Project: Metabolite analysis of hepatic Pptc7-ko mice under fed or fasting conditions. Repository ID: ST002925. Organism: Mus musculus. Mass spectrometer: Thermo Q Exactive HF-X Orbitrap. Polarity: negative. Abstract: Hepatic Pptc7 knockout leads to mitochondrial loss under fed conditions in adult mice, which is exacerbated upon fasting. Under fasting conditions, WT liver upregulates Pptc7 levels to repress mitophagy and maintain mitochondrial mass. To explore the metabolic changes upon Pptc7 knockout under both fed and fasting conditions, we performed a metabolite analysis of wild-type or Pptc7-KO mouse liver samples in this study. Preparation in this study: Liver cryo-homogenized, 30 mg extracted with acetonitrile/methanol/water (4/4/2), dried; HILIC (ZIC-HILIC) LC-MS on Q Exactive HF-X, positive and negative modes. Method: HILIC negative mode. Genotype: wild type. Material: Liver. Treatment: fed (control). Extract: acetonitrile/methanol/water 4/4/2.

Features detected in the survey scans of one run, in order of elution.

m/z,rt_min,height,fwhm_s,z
245.114,10.31,1.1e6,5,1
133.013,10.32,1.8e6,3,-
173.092,10.32,1.6e6,6,1
71.013,10.32,1.5e6,4,-
196.902,10.32,6.4e5,6,-
272.883,10.33,3.1e6,13,-
331.555,10.33,2.6e6,4,2
115.039,10.33,2.5e6,4,1
195.905,10.33,2.0e6,4,1
267.072,10.33,1.5e6,4,1
115.003,10.33,1.1e6,4,-
265.083,10.33,1.0e6,4,-
123.901,10.33,8.1e5,13,-
154.875,10.33,7.1e5,7,-
192.911,10.33,6.6e5,5,-
256.919,10.33,6.0e5,4,-
208.934,10.33,4.7e6,15,-
136.006,10.33,3.5e6,4,1
686.099,10.33,3.0e6,4,1
376.136,10.33,2.9e6,4,1
236.953,10.33,1.9e6,21,1
336.898,10.33,1.8e6,16,-
74.024,10.33,1.7e6,5,-
216.087,10.33,1.3e6,3,-
217.979,10.33,1.3e6,4,-
237.950,10.33,1.3e6,22,-
292.016,10.33,8.7e5,5,-
154.017,10.33,7.0e5,4,-
239.961,10.33,7.0e5,4,-
200.053,10.33,7.0e5,6,-
428.562,10.33,6.9e5,4,2
350.860,10.33,6.2e5,9,1
273.883,10.33,5.9e5,13,-
295.920,10.35,8.7e5,7,-
248.973,10.35,7.1e5,31,-
391.908,10.37,4.3e6,7,1
314.930,10.37,2.3e6,8,-
280.028,10.37,9.7e5,7,-
469.885,10.37,8.8e5,6,1
159.065,10.37,8.7e5,6,-
373.897,10.37,8.6e5,6,1
232.082,10.37,5.9e5,5,-
184.027,10.38,2.1e6,5,-
262.005,10.38,1.8e6,4,-
170.043,10.39,3.3e6,4,1
89.036,10.39,6.8e5,5,-
114.055,10.40,2.1e6,7,-
404.104,10.40,1.5e6,11,-
315.927,10.40,1.5e6,8,-
167.931,10.40,1.1e6,6,-
145.050,10.40,7.5e5,7,-
351.057,10.40,6.1e5,4,-
413.080,10.41,6.0e5,5,-
120.037,10.42,1.1e6,13,-
410.563,10.43,2.8e6,4,1
157.013,10.43,1.8e6,3,1
187.060,10.43,1.2e6,5,1
411.064,10.43,6.7e5,4,2
140.985,10.44,5.9e5,7,-
191.067,10.44,5.8e5,4,-
320.092,10.46,4.0e6,5,1
116.034,10.46,8.7e5,7,-
189.076,10.46,7.2e5,4,-
347.103,10.46,6.0e5,5,-
101.023,10.47,5.7e6,8,1
212.065,10.47,3.9e6,4,1
283.113,10.47,3.5e6,4,1
87.985,10.47,1.9e6,3,-
88.092,10.47,1.6e6,3,-
155.045,10.47,7.0e5,11,-
131.058,10.47,6.0e5,4,-
134.894,10.48,4.5e6,13,-
154.965,10.48,1.3e6,3,-
88.054,10.48,7.4e5,4,-
261.131,10.48,7.0e5,4,-
304.027,10.49,1.9e6,6,-
103.039,10.49,1.6e6,6,-
295.097,10.49,1.5e6,4,1
136.891,10.49,1.4e6,13,-
226.050,10.49,7.9e5,5,-
152.985,10.50,6.9e5,4,-
228.996,10.50,1.3e6,4,-
165.019,10.50,1.2e6,3,-
310.988,10.50,7.0e5,5,-
116.024,10.51,1.4e6,18,-
91.029,10.51,1.2e6,22,-
378.097,10.51,1.2e6,4,1
391.908,10.51,1.0e6,3,-
301.997,10.51,6.5e5,3,-
261.072,10.51,5.8e5,4,-
310.902,10.52,3.0e6,4,-
292.891,10.52,2.4e6,4,-
272.883,10.52,1.9e6,4,-
370.868,10.52,1.6e6,4,1
100.076,10.52,1.4e6,2,-
286.912,10.52,9.9e5,4,-
311.901,10.52,6.0e5,4,-
188.220,10.53,2.1e6,5,-
195.905,10.53,1.6e6,4,-
216.944,10.53,1.5e6,3,-
